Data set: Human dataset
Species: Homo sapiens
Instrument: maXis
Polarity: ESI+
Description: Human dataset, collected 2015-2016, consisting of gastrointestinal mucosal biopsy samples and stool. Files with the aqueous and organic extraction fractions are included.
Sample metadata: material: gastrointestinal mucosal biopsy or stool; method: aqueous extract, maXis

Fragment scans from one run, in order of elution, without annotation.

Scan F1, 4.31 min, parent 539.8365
(120.0924, 100%) (129.1145, 70%) (143.0934, 33%) (175.1310, 25%) (177.1234, 29%) (200.1550, 28%) (201.1414, 26%) (214.1063, 25%) (227.1244, 25%) (242.2137, 25%) (255.1951, 26%) (273.1994, 27%) (309.1813, 27%) (312.1947, 32%)

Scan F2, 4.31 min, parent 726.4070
(102.0634, 19%) (110.0818, 54%) (129.1127, 100%) (159.1053, 18%) (201.1412, 17%) (212.1202, 16%) (213.1081, 16%) (226.1390, 22%) (240.1577, 29%) (244.1508, 27%) (294.2033, 31%) (295.2121, 16%) (344.1572, 27%) (415.1974, 19%)

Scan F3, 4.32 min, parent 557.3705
(110.0818, 45%) (129.1130, 100%) (144.0952, 19%) (173.1447, 37%) (183.1682, 26%) (186.1430, 37%) (201.1389, 29%) (202.1418, 27%) (229.1745, 48%) (311.1958, 19%) (326.2091, 19%) (414.3000, 19%) (442.3051, 26%) (451.2723, 19%)

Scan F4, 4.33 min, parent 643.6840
(102.0602, 42%) (110.0763, 47%) (114.0592, 19%) (129.1073, 100%) (136.0811, 42%) (155.0876, 21%) (155.1253, 22%) (212.1473, 22%) (219.0892, 23%) (230.1594, 23%) (233.0998, 21%) (245.0883, 40%) (263.1510, 93%) (358.1441, 24%)

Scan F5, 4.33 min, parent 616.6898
(129.1080, 36%) (169.1418, 27%) (173.1360, 100%) (175.1253, 32%) (197.1376, 23%) (201.1328, 55%) (213.0966, 18%) (242.1616, 23%) (270.1559, 16%) (288.1665, 18%) (294.1591, 15%) (358.1970, 14%) (491.2601, 31%) (556.2987, 15%)

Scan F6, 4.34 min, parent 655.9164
(120.0879, 23%) (129.1072, 50%) (136.0820, 31%) (147.1178, 25%) (226.1283, 21%) (263.1527, 33%) (294.1581, 100%) (312.1693, 55%) (383.2090, 32%) (432.2690, 21%) (464.8199, 20%) (568.4051, 30%) (580.3299, 21%) (655.9203, 30%)

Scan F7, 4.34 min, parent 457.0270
(110.0759, 73%) (120.0861, 61%) (129.1083, 72%) (143.0874, 82%) (185.0999, 44%) (191.0944, 42%) (201.1308, 45%) (213.0954, 45%) (223.1636, 45%) (235.1199, 100%) (236.1201, 35%) (251.1599, 36%) (283.1905, 30%) (378.1456, 31%)

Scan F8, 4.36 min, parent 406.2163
(133.0845, 6%) (145.0148, 6%) (172.1136, 6%) (177.1096, 11%) (183.1461, 6%) (217.1027, 6%) (217.1340, 6%) (218.1004, 9%) (233.0694, 7%) (234.0695, 8%) (403.2029, 6%) (403.7112, 8%) (404.2118, 12%) (406.2138, 100%)

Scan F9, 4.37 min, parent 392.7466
(101.9901, 17%) (102.0657, 70%) (111.0731, 19%) (120.0820, 100%) (129.1037, 43%) (133.0853, 79%) (136.0727, 37%) (177.1141, 64%) (224.1753, 28%) (259.1189, 18%) (276.1687, 18%) (296.9775, 17%) (347.0489, 18%) (372.6827, 17%)

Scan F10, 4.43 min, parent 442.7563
(129.1014, 49%) (141.0999, 21%) (143.0819, 38%) (155.0812, 27%) (173.1284, 16%) (183.1109, 16%) (185.0904, 32%) (200.1374, 17%) (201.1221, 100%) (213.0849, 74%) (226.1540, 31%) (229.1152, 18%) (283.1771, 14%) (441.1953, 18%)

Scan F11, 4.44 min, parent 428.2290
(133.0846, 7%) (144.0753, 3%) (166.0881, 3%) (174.0706, 3%) (177.1132, 10%) (189.0433, 3%) (196.0840, 3%) (233.0680, 3%) (277.0976, 3%) (403.2097, 3%) (419.2202, 3%) (425.2271, 3%) (425.7260, 5%) (428.2282, 100%)

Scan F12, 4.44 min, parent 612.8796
(110.0710, 10%) (120.0794, 9%) (129.1017, 29%) (143.0813, 10%) (165.1016, 14%) (187.1052, 11%) (215.1044, 22%) (215.1383, 100%) (216.1413, 18%) (240.1323, 10%) (282.1819, 11%) (286.1751, 17%) (310.1801, 11%) (585.3176, 9%)

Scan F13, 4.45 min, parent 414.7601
(102.0687, 42%) (103.0749, 12%) (124.0788, 44%) (129.1001, 12%) (133.0842, 100%) (155.1004, 16%) (177.1121, 62%) (186.0913, 12%) (221.1380, 16%) (229.1567, 14%) (347.1599, 13%) (375.1996, 19%) (376.2060, 12%) (393.2222, 14%)

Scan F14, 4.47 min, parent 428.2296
(120.0806, 14%) (129.0306, 10%) (133.0854, 22%) (134.0913, 10%) (138.0739, 10%) (144.0711, 14%) (152.0569, 11%) (177.1117, 19%) (224.1383, 9%) (251.0790, 9%) (270.0780, 10%) (321.1255, 12%) (425.7194, 9%) (428.2295, 100%)

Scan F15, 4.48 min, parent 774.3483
(110.0704, 63%) (158.0441, 42%) (197.1270, 37%) (201.1259, 27%) (203.0635, 27%) (213.0838, 29%) (231.0580, 51%) (273.0732, 46%) (284.1229, 30%) (388.0960, 100%) (389.1017, 35%) (473.1844, 57%) (501.1805, 73%) (572.2138, 47%)

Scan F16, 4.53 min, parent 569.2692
(110.0713, 73%) (120.0813, 30%) (129.1013, 25%) (136.0756, 24%) (159.0766, 22%) (183.1084, 17%) (200.1080, 16%) (225.0950, 20%) (229.1174, 17%) (235.1165, 30%) (237.1224, 100%) (238.1269, 23%) (265.1167, 22%) (446.2094, 16%)

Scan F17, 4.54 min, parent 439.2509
(89.0579, 21%) (124.0822, 22%) (129.1034, 31%) (130.0863, 31%) (133.0849, 100%) (144.0748, 31%) (147.1127, 21%) (177.1117, 68%) (185.1634, 40%) (187.1088, 27%) (187.1435, 80%) (204.1318, 26%) (213.1624, 23%) (215.1380, 21%)

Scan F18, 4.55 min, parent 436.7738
(102.0671, 25%) (120.0797, 15%) (129.1021, 23%) (133.0847, 100%) (133.1053, 22%) (144.0765, 13%) (155.0979, 15%) (175.0979, 13%) (177.1097, 34%) (187.1434, 29%) (204.1324, 17%) (227.1720, 23%) (359.0978, 13%) (435.2486, 17%)

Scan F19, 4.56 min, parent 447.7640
(110.0698, 99%) (120.0805, 66%) (129.1000, 74%) (133.0858, 100%) (144.0760, 71%) (157.0586, 66%) (177.1127, 57%) (196.0841, 57%) (221.1382, 41%) (233.0690, 58%) (251.0782, 46%) (262.1242, 43%) (284.1404, 49%) (425.7217, 69%)

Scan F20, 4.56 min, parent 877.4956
(120.0802, 23%) (131.0796, 20%) (155.0791, 14%) (171.1119, 14%) (186.0886, 13%) (187.1442, 16%) (259.1026, 14%) (311.1653, 12%) (321.1517, 14%) (370.1276, 13%) (415.2261, 13%) (525.2471, 16%) (577.2404, 14%) (877.4945, 100%)

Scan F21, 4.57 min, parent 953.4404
(129.1010, 38%) (260.0865, 40%) (283.1766, 64%) (331.1226, 32%) (357.1432, 26%) (374.1678, 29%) (384.1516, 41%) (402.1600, 100%) (403.1610, 27%) (515.2414, 72%) (614.3127, 35%) (665.2628, 37%) (947.4279, 67%) (948.4330, 39%)

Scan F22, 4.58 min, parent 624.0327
(393.9703, 2%) (455.9850, 3%) (475.9918, 3%) (477.9871, 5%) (540.0052, 12%) (558.0140, 4%) (622.0289, 100%) (624.0315, 2%)

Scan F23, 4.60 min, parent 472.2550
(133.0853, 11%) (144.0777, 8%) (166.0899, 4%) (177.1105, 7%) (188.1011, 2%) (218.0997, 2%) (221.1383, 3%) (240.1134, 2%) (277.0949, 2%) (447.2336, 2%) (447.7332, 2%) (469.2473, 6%) (469.7491, 7%) (472.2549, 100%)

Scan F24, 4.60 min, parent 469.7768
(133.0850, 100%) (144.0760, 52%) (166.0882, 24%) (177.1111, 69%) (178.1176, 13%) (188.1044, 12%) (196.0835, 19%) (218.0996, 12%) (221.1386, 21%) (233.0693, 24%) (240.1131, 13%) (251.0773, 11%) (262.1191, 11%) (277.0945, 21%)

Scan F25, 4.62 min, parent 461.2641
(102.0675, 29%) (120.0805, 16%) (124.0804, 17%) (133.0856, 100%) (134.0900, 17%) (144.0780, 42%) (146.0913, 19%) (155.0960, 16%) (177.1101, 73%) (178.1138, 18%) (221.1352, 28%) (265.1605, 23%) (285.1696, 16%) (435.2194, 21%)

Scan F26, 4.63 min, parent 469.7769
(110.0695, 33%) (120.0811, 39%) (133.0858, 100%) (144.0774, 90%) (166.0917, 37%) (168.1142, 24%) (177.1103, 60%) (188.1050, 32%) (221.1357, 43%) (233.0698, 27%) (240.1035, 32%) (251.0840, 24%) (277.0961, 39%) (283.1725, 32%)

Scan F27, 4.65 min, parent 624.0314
(393.9692, 3%) (415.9700, 2%) (455.9865, 3%) (475.9928, 4%) (477.9873, 5%) (540.0046, 12%) (541.0062, 2%) (558.0126, 5%) (622.0286, 100%) (624.0314, 3%)

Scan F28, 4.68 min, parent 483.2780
(102.0654, 25%) (111.0715, 8%) (124.0794, 8%) (131.0689, 8%) (133.0860, 100%) (134.0882, 16%) (144.0756, 43%) (146.0923, 8%) (155.0966, 8%) (166.0905, 15%) (177.1118, 69%) (221.1375, 19%) (287.1429, 9%) (391.1876, 8%)

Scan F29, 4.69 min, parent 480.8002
(102.0679, 32%) (124.0809, 29%) (131.0666, 11%) (133.0853, 100%) (134.0888, 18%) (144.0760, 10%) (146.0947, 11%) (155.1006, 15%) (166.0876, 14%) (175.0940, 12%) (177.1119, 58%) (199.0963, 9%) (221.1388, 23%) (419.2257, 11%)

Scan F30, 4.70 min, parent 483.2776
(102.0664, 18%) (124.0791, 13%) (129.1009, 17%) (131.0701, 10%) (133.0853, 100%) (144.0762, 46%) (155.0980, 12%) (177.1111, 46%) (199.0865, 13%) (221.1375, 13%) (225.1305, 9%) (228.1665, 8%) (271.1867, 9%) (283.1748, 10%)

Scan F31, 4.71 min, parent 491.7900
(120.0798, 46%) (129.1012, 42%) (130.0465, 26%) (132.0795, 28%) (133.0856, 100%) (144.0763, 51%) (159.0905, 72%) (166.0911, 45%) (170.0577, 27%) (172.0699, 43%) (177.1107, 78%) (221.1370, 24%) (233.0670, 40%) (355.1949, 24%)

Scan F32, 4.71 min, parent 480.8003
(124.0811, 17%) (133.0856, 100%) (134.0865, 23%) (146.0917, 23%) (155.0972, 16%) (166.0829, 17%) (177.1100, 41%) (187.1477, 24%) (221.1367, 19%) (224.1533, 19%) (287.1435, 18%) (318.8832, 18%) (414.2224, 18%) (450.8124, 24%)

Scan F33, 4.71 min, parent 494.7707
(110.0719, 22%) (120.0817, 18%) (133.0856, 12%) (140.0775, 9%) (141.1013, 12%) (144.0770, 13%) (166.0604, 16%) (177.1113, 11%) (199.1103, 14%) (242.0960, 14%) (274.1226, 10%) (328.1682, 9%) (492.2569, 23%) (494.7693, 100%)

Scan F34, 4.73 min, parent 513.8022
(102.0677, 30%) (124.0777, 13%) (131.0743, 13%) (133.0857, 100%) (144.0770, 82%) (155.0984, 15%) (166.0888, 36%) (177.1112, 93%) (178.1151, 24%) (188.1006, 26%) (218.0980, 14%) (221.1366, 38%) (240.1138, 14%) (375.1961, 15%)

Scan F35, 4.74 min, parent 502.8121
(102.0674, 22%) (124.0804, 33%) (131.0707, 14%) (133.0855, 100%) (134.0893, 7%) (144.0756, 12%) (146.0930, 16%) (155.0977, 19%) (166.0887, 11%) (175.0966, 8%) (177.1115, 53%) (221.1368, 13%) (391.1882, 7%) (479.2423, 7%)

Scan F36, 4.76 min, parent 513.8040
(102.0677, 16%) (110.0721, 9%) (124.0794, 11%) (133.0851, 100%) (134.0881, 10%) (144.0764, 60%) (155.0988, 15%) (166.0899, 24%) (177.1120, 61%) (188.1019, 14%) (221.1355, 31%) (233.0705, 11%) (240.1141, 9%) (262.1272, 12%)

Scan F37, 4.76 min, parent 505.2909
(102.0663, 16%) (124.0806, 11%) (131.0698, 11%) (133.0849, 100%) (134.0897, 10%) (144.0772, 26%) (146.0922, 9%) (155.0980, 14%) (166.0885, 18%) (177.1115, 63%) (178.1138, 11%) (188.1020, 9%) (221.1364, 17%) (331.1732, 8%)

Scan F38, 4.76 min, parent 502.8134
(102.0674, 25%) (124.0805, 24%) (129.1023, 14%) (131.0694, 14%) (133.0856, 100%) (144.0768, 28%) (146.0915, 16%) (155.0985, 14%) (166.0887, 18%) (177.1108, 72%) (188.1022, 8%) (217.0853, 7%) (221.1364, 11%) (481.2657, 8%)

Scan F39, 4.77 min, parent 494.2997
(78.9940, 8%) (102.0673, 33%) (111.0737, 13%) (124.0810, 20%) (129.0984, 9%) (133.0863, 100%) (146.0926, 18%) (177.1097, 43%) (178.1141, 10%) (183.1116, 8%) (199.1103, 8%) (199.1861, 8%) (331.2126, 8%) (478.7632, 8%)

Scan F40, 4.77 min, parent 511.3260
(102.0655, 24%) (110.0700, 17%) (111.0728, 18%) (120.0822, 16%) (124.0784, 39%) (133.0849, 100%) (144.0759, 61%) (166.0904, 19%) (177.1103, 96%) (188.1001, 25%) (196.0840, 17%) (221.1386, 29%) (226.1630, 17%) (305.1517, 18%)

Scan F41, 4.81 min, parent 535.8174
(102.0674, 11%) (133.0853, 100%) (134.0893, 7%) (144.0765, 42%) (155.0991, 10%) (166.0893, 28%) (175.0943, 6%) (177.1116, 72%) (178.1143, 8%) (188.1020, 10%) (210.1171, 7%) (221.1370, 26%) (277.0940, 6%) (507.2697, 6%)

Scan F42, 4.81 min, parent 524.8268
(102.0673, 25%) (124.0804, 15%) (131.0704, 7%) (133.0855, 100%) (134.0891, 8%) (144.0759, 21%) (155.0978, 13%) (166.0893, 13%) (175.0962, 7%) (177.1118, 50%) (178.1127, 6%) (188.1048, 6%) (221.1379, 9%) (523.2722, 7%)

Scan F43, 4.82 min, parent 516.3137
(102.0670, 32%) (111.0715, 5%) (120.0819, 7%) (124.0791, 28%) (131.0704, 7%) (133.0856, 100%) (142.0906, 6%) (146.0932, 19%) (155.0979, 22%) (159.0988, 8%) (175.0967, 6%) (177.1111, 49%) (178.1170, 5%) (221.1365, 6%)

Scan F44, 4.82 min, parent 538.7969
(133.0850, 15%) (134.0904, 3%) (144.0759, 10%) (166.0887, 8%) (177.1120, 13%) (188.1014, 3%) (210.1171, 2%) (213.0885, 3%) (221.1382, 4%) (523.2682, 2%) (535.7853, 5%) (536.2899, 4%) (537.2862, 2%) (538.7968, 100%)

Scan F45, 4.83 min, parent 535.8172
(102.0690, 17%) (124.0810, 9%) (133.0861, 100%) (134.0905, 9%) (144.0762, 63%) (166.0900, 30%) (175.0947, 11%) (177.1105, 61%) (188.1014, 12%) (199.0953, 7%) (221.1354, 20%) (265.1635, 10%) (277.0894, 8%) (331.1691, 11%)

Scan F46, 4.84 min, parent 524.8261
(102.0663, 20%) (124.0799, 20%) (129.1021, 12%) (133.0858, 100%) (142.0893, 11%) (144.0771, 20%) (146.0917, 19%) (155.0973, 26%) (166.0892, 15%) (175.0972, 11%) (177.1117, 65%) (178.1166, 11%) (221.1367, 12%) (523.2720, 16%)

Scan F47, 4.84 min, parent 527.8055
(102.0653, 11%) (133.0852, 100%) (134.0921, 10%) (136.0781, 12%) (144.0756, 33%) (155.0993, 14%) (166.0894, 19%) (177.1134, 60%) (178.1184, 16%) (188.1019, 13%) (221.1379, 33%) (375.1992, 10%) (391.1807, 12%) (523.2748, 20%)

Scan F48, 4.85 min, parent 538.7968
(102.0670, 31%) (124.0792, 12%) (129.1032, 10%) (133.0852, 47%) (144.0763, 10%) (146.0914, 8%) (155.0974, 12%) (176.1013, 7%) (177.1122, 36%) (178.1163, 9%) (188.1026, 8%) (201.1231, 7%) (251.1211, 7%) (538.7954, 100%)

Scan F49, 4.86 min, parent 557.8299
(102.0673, 12%) (124.0801, 9%) (133.0855, 100%) (134.0887, 10%) (144.0763, 49%) (155.1000, 9%) (166.0890, 44%) (177.1111, 73%) (178.1149, 16%) (188.1013, 22%) (210.1146, 9%) (221.1363, 33%) (284.1341, 8%) (309.1905, 7%)

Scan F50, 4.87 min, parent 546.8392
(102.0670, 31%) (124.0803, 22%) (131.0701, 7%) (133.0856, 100%) (134.0890, 9%) (144.0762, 22%) (146.0945, 17%) (155.0983, 21%) (166.0893, 17%) (175.0983, 11%) (177.1114, 88%) (178.1143, 11%) (188.1012, 9%) (221.1363, 18%)

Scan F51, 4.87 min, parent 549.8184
(102.0676, 14%) (124.0795, 9%) (133.0856, 100%) (134.0889, 5%) (144.0767, 36%) (146.0913, 11%) (155.0976, 6%) (166.0900, 27%) (177.1116, 66%) (178.1157, 11%) (188.1012, 13%) (221.1371, 19%) (375.1965, 8%) (523.2751, 6%)

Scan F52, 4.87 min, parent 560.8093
(133.0853, 14%) (134.0875, 1%) (144.0762, 8%) (166.0897, 5%) (177.1116, 10%) (178.1133, 2%) (188.1024, 3%) (210.1150, 1%) (221.1368, 3%) (557.2985, 1%) (557.7991, 2%) (558.3029, 3%) (559.2992, 1%) (560.8102, 100%)

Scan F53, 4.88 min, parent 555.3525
(102.0679, 13%) (124.0791, 9%) (131.0714, 10%) (133.0860, 100%) (134.0876, 7%) (144.0759, 43%) (155.0992, 15%) (166.0896, 35%) (177.1116, 62%) (178.1149, 6%) (188.1029, 12%) (199.1221, 8%) (210.1156, 9%) (221.1376, 24%)

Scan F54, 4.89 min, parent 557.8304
(102.0689, 12%) (133.0862, 100%) (134.0888, 10%) (144.0761, 86%) (155.0991, 23%) (159.0888, 9%) (166.0901, 35%) (175.0956, 12%) (177.1116, 79%) (178.1155, 9%) (188.1028, 20%) (201.1215, 10%) (210.1151, 13%) (221.1384, 29%)

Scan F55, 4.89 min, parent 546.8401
(102.0676, 20%) (110.0712, 7%) (124.0798, 26%) (131.0686, 11%) (133.0859, 100%) (144.0766, 17%) (146.0942, 13%) (155.0965, 14%) (166.0907, 19%) (175.0953, 8%) (177.1109, 69%) (195.1126, 6%) (199.1255, 6%) (221.1371, 12%)

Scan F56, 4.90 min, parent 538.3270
(102.0669, 59%) (111.0740, 8%) (117.0918, 7%) (120.0795, 15%) (124.0811, 30%) (129.1039, 11%) (133.0855, 100%) (146.0937, 12%) (155.0983, 18%) (168.1055, 7%) (177.1119, 32%) (212.1136, 6%) (221.1387, 6%) (329.1898, 7%)

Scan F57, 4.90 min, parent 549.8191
(102.0683, 14%) (124.0814, 15%) (133.0853, 100%) (134.0902, 17%) (144.0762, 39%) (146.0930, 14%) (155.0969, 13%) (166.0899, 10%) (177.1115, 68%) (199.0932, 10%) (221.1365, 18%) (229.1178, 10%) (265.1647, 10%) (303.1426, 10%)

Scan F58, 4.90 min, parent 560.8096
(129.1007, 8%) (133.0856, 21%) (134.0868, 4%) (144.0764, 8%) (166.0885, 11%) (173.0908, 4%) (177.1113, 14%) (183.1117, 4%) (183.1472, 4%) (201.1236, 6%) (210.1130, 4%) (233.1482, 5%) (557.8015, 4%) (560.8100, 100%)

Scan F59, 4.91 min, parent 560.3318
(102.0670, 49%) (120.0808, 10%) (124.0809, 21%) (129.1001, 18%) (133.0854, 100%) (144.0775, 12%) (146.0945, 24%) (155.0977, 27%) (166.0896, 17%) (175.0986, 13%) (177.1112, 58%) (178.1150, 9%) (188.1022, 11%) (227.1778, 13%)

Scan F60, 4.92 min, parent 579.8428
(124.0792, 12%) (133.0854, 92%) (134.0888, 8%) (144.0761, 74%) (155.0986, 11%) (166.0887, 52%) (177.1116, 100%) (178.1153, 8%) (188.1025, 29%) (210.1158, 18%) (221.1389, 37%) (265.1611, 9%) (309.1915, 9%) (435.2189, 9%)

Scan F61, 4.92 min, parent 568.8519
(102.0672, 19%) (117.0921, 5%) (124.0796, 17%) (129.1006, 8%) (133.0857, 100%) (134.0892, 7%) (144.0766, 28%) (146.0928, 9%) (155.0995, 15%) (166.0903, 10%) (175.0964, 11%) (177.1119, 74%) (199.1244, 8%) (221.1381, 18%)

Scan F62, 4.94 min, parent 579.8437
(102.0671, 10%) (124.0798, 13%) (131.0690, 7%) (133.0852, 100%) (134.0888, 13%) (144.0766, 52%) (155.0974, 7%) (166.0897, 40%) (177.1112, 64%) (178.1160, 11%) (188.1027, 18%) (221.1364, 26%) (265.1614, 9%) (479.2469, 7%)

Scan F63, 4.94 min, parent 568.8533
(102.0669, 22%) (124.0800, 19%) (131.0703, 7%) (133.0858, 100%) (134.0889, 7%) (144.0757, 23%) (146.0935, 11%) (155.0991, 11%) (166.0882, 13%) (175.0948, 7%) (177.1118, 48%) (199.1238, 6%) (221.1363, 13%) (265.1624, 8%)

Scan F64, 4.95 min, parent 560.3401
(102.0676, 35%) (111.0725, 6%) (120.0811, 13%) (124.0791, 36%) (129.1020, 12%) (130.0636, 5%) (133.0855, 100%) (134.0889, 9%) (146.0936, 23%) (155.0982, 18%) (175.0955, 5%) (177.1112, 55%) (183.1494, 6%) (221.1369, 9%)

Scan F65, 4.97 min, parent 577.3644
(102.0669, 19%) (129.1006, 26%) (133.0856, 100%) (144.0764, 49%) (155.0970, 19%) (166.0903, 35%) (177.1116, 90%) (178.1157, 22%) (185.0940, 15%) (188.1027, 34%) (210.1144, 29%) (221.1367, 39%) (309.1913, 15%) (569.3061, 15%)

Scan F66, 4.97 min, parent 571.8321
(110.0712, 13%) (120.0805, 16%) (129.1012, 20%) (131.0729, 16%) (133.0864, 100%) (144.0765, 45%) (155.0995, 15%) (159.0917, 11%) (166.0638, 10%) (166.0891, 26%) (177.1114, 34%) (199.1232, 13%) (221.1334, 13%) (265.1388, 10%)

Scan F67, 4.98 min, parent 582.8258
(102.0674, 39%) (111.0733, 5%) (124.0804, 32%) (129.1017, 5%) (133.0856, 100%) (134.0896, 7%) (146.0933, 22%) (155.0981, 21%) (168.1064, 6%) (177.1111, 52%) (178.1146, 5%) (199.1235, 5%) (221.1378, 8%) (582.8222, 27%)

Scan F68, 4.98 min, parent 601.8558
(102.0666, 7%) (122.0631, 7%) (133.0855, 100%) (134.0885, 8%) (144.0761, 59%) (146.0932, 10%) (155.0980, 8%) (166.0890, 39%) (175.0938, 6%) (177.1110, 68%) (188.1028, 23%) (210.1146, 10%) (221.1376, 27%) (265.1650, 7%)

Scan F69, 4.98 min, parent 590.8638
(102.0677, 18%) (124.0799, 13%) (131.0699, 6%) (133.0857, 100%) (134.0888, 8%) (144.0760, 27%) (146.0929, 9%) (155.0986, 17%) (166.0890, 16%) (177.1113, 67%) (188.1018, 9%) (199.1255, 6%) (221.1381, 17%) (265.1632, 6%)

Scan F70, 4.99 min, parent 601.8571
(124.0809, 8%) (131.0712, 7%) (133.0853, 100%) (134.0895, 10%) (144.0763, 64%) (166.0891, 44%) (175.0955, 8%) (177.1116, 76%) (178.1143, 8%) (188.1019, 23%) (210.1148, 7%) (221.1380, 26%) (265.1630, 9%) (375.1991, 8%)

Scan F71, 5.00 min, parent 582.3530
(102.0671, 30%) (111.0716, 7%) (124.0802, 26%) (129.1018, 6%) (131.0708, 4%) (133.0855, 100%) (134.0888, 8%) (146.0939, 22%) (155.0981, 19%) (168.1067, 5%) (175.0938, 7%) (177.1120, 37%) (199.1237, 6%) (221.1347, 4%)

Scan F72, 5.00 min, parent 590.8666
(102.0674, 20%) (120.0806, 6%) (124.0802, 15%) (133.0855, 100%) (134.0891, 9%) (144.0767, 27%) (146.0925, 7%) (155.0980, 13%) (166.0896, 17%) (177.1113, 68%) (178.1138, 11%) (199.1230, 7%) (221.1374, 15%) (331.1680, 8%)

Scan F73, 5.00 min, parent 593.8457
(102.0673, 13%) (122.0628, 5%) (124.0804, 9%) (133.0855, 100%) (144.0764, 37%) (146.0921, 6%) (155.0997, 12%) (166.0897, 15%) (177.1115, 64%) (178.1136, 9%) (188.1042, 7%) (199.0900, 6%) (221.1377, 16%) (569.3086, 5%)

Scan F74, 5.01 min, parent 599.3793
(89.0609, 6%) (102.0673, 8%) (124.0792, 14%) (131.0700, 4%) (133.0855, 100%) (134.0882, 5%) (144.0754, 36%) (155.0993, 8%) (166.0892, 17%) (175.0967, 9%) (177.1113, 71%) (188.1027, 9%) (221.1362, 27%) (284.1296, 5%)

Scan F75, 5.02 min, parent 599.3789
(102.0677, 12%) (124.0786, 17%) (129.0995, 11%) (131.0665, 10%) (133.0845, 100%) (144.0763, 47%) (146.0960, 11%) (155.0972, 18%) (166.0891, 35%) (177.1125, 69%) (188.1036, 14%) (201.1201, 11%) (210.1159, 12%) (221.1397, 17%)

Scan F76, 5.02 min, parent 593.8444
(102.0670, 14%) (117.0892, 15%) (124.0804, 19%) (133.0855, 100%) (134.0892, 16%) (135.0994, 13%) (136.0724, 12%) (144.0765, 33%) (146.0918, 19%) (166.0905, 23%) (177.1107, 59%) (178.1156, 12%) (201.1220, 13%) (221.1389, 22%)

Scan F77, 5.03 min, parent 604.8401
(102.0676, 26%) (111.0733, 5%) (117.0903, 6%) (124.0800, 25%) (131.0689, 5%) (133.0856, 100%) (134.0893, 6%) (146.0940, 20%) (155.0986, 29%) (175.0960, 8%) (177.1116, 60%) (178.1147, 5%) (221.1376, 9%) (604.8320, 26%)

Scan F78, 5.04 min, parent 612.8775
(102.0670, 17%) (124.0803, 14%) (131.0694, 8%) (133.0857, 100%) (134.0885, 7%) (144.0761, 28%) (146.0941, 8%) (155.0978, 19%) (166.0891, 12%) (175.0967, 7%) (177.1116, 67%) (188.1027, 8%) (221.1378, 15%) (265.1652, 6%)

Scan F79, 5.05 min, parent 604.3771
(102.0689, 42%) (124.0824, 32%) (129.1049, 5%) (131.0720, 6%) (133.0880, 100%) (134.0916, 9%) (146.0956, 25%) (155.1006, 22%) (168.1082, 4%) (175.0996, 7%) (177.1151, 43%) (178.1182, 6%) (199.1248, 4%) (221.1400, 6%)

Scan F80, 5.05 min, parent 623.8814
(133.0883, 9%) (144.0792, 7%) (166.0921, 4%) (177.1149, 6%) (188.1064, 2%) (221.1421, 2%) (393.9760, 3%) (476.0015, 2%) (477.9975, 5%) (540.0148, 11%) (558.0246, 5%) (622.0405, 100%)

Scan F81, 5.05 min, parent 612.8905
(102.0685, 16%) (124.0824, 16%) (133.0882, 100%) (134.0937, 6%) (144.0795, 23%) (146.0957, 10%) (155.1014, 14%) (166.0923, 18%) (168.1092, 6%) (175.0995, 6%) (177.1150, 71%) (199.1279, 7%) (221.1410, 22%) (265.1672, 7%)

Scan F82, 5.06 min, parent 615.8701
(102.0686, 20%) (117.0923, 7%) (124.0819, 9%) (133.0880, 100%) (134.0913, 12%) (144.0796, 45%) (146.0961, 7%) (155.1008, 12%) (166.0921, 24%) (175.0964, 11%) (177.1148, 76%) (178.1177, 9%) (188.1060, 15%) (221.1426, 20%)

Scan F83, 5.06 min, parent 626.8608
(129.1050, 3%) (133.0879, 20%) (134.0919, 4%) (136.0779, 3%) (144.0784, 15%) (166.0910, 11%) (177.1145, 23%) (178.1171, 3%) (188.1053, 5%) (221.1396, 4%) (623.0377, 5%) (624.0441, 9%) (624.3541, 3%) (626.8609, 100%)

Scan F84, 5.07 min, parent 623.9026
(133.0923, 5%) (177.1205, 4%) (393.9904, 3%) (456.0099, 2%) (476.0175, 3%) (478.0130, 4%) (540.0334, 11%) (558.0448, 3%) (622.0622, 100%)

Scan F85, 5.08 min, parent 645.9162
(102.0727, 10%) (131.0763, 10%) (133.0925, 100%) (134.0976, 8%) (144.0839, 59%) (155.1063, 8%) (166.0983, 48%) (177.1208, 74%) (178.1230, 8%) (188.1123, 22%) (210.1263, 21%) (221.1491, 31%) (265.1767, 9%) (309.2047, 8%)

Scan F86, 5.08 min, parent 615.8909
(110.0782, 12%) (124.0884, 9%) (129.1084, 12%) (133.0930, 100%) (144.0838, 42%) (159.1071, 9%) (166.0970, 16%) (177.1205, 32%) (178.1264, 13%) (188.1090, 14%) (201.1365, 12%) (221.1485, 19%) (226.1709, 11%) (525.3141, 13%)

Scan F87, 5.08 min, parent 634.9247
(102.0725, 13%) (124.0869, 14%) (131.0766, 6%) (133.0926, 100%) (144.0841, 29%) (146.1008, 9%) (155.1065, 13%) (166.0979, 16%) (175.1042, 7%) (177.1208, 62%) (188.1122, 9%) (199.1350, 6%) (221.1495, 18%) (265.1794, 7%)

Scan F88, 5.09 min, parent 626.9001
(102.0726, 33%) (111.0776, 4%) (117.0969, 5%) (124.0872, 27%) (131.0766, 5%) (133.0928, 100%) (134.0955, 7%) (146.1007, 17%) (155.1062, 16%) (175.1051, 8%) (177.1208, 54%) (199.1361, 5%) (221.1482, 8%) (624.0676, 11%)

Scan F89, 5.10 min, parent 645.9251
(102.0743, 10%) (124.0883, 7%) (133.0941, 100%) (134.0974, 9%) (144.0857, 46%) (155.1085, 9%) (166.1000, 31%) (177.1230, 71%) (178.1271, 6%) (188.1143, 21%) (210.1292, 7%) (221.1515, 25%) (265.1800, 8%) (287.1640, 5%)

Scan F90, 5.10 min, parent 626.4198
(102.0737, 40%) (124.0885, 37%) (131.0787, 5%) (133.0942, 100%) (134.0965, 9%) (146.1023, 20%) (155.1089, 23%) (175.1080, 5%) (177.1227, 43%) (199.1387, 5%) (221.1527, 9%) (541.0372, 6%) (623.0714, 38%) (624.0718, 17%)

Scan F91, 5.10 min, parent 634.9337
(102.0740, 23%) (124.0877, 14%) (131.0776, 12%) (133.0941, 100%) (144.0860, 24%) (146.1025, 13%) (155.1084, 17%) (166.0999, 13%) (175.1074, 5%) (177.1230, 59%) (178.1281, 4%) (188.1143, 7%) (199.1377, 6%) (221.1518, 16%)
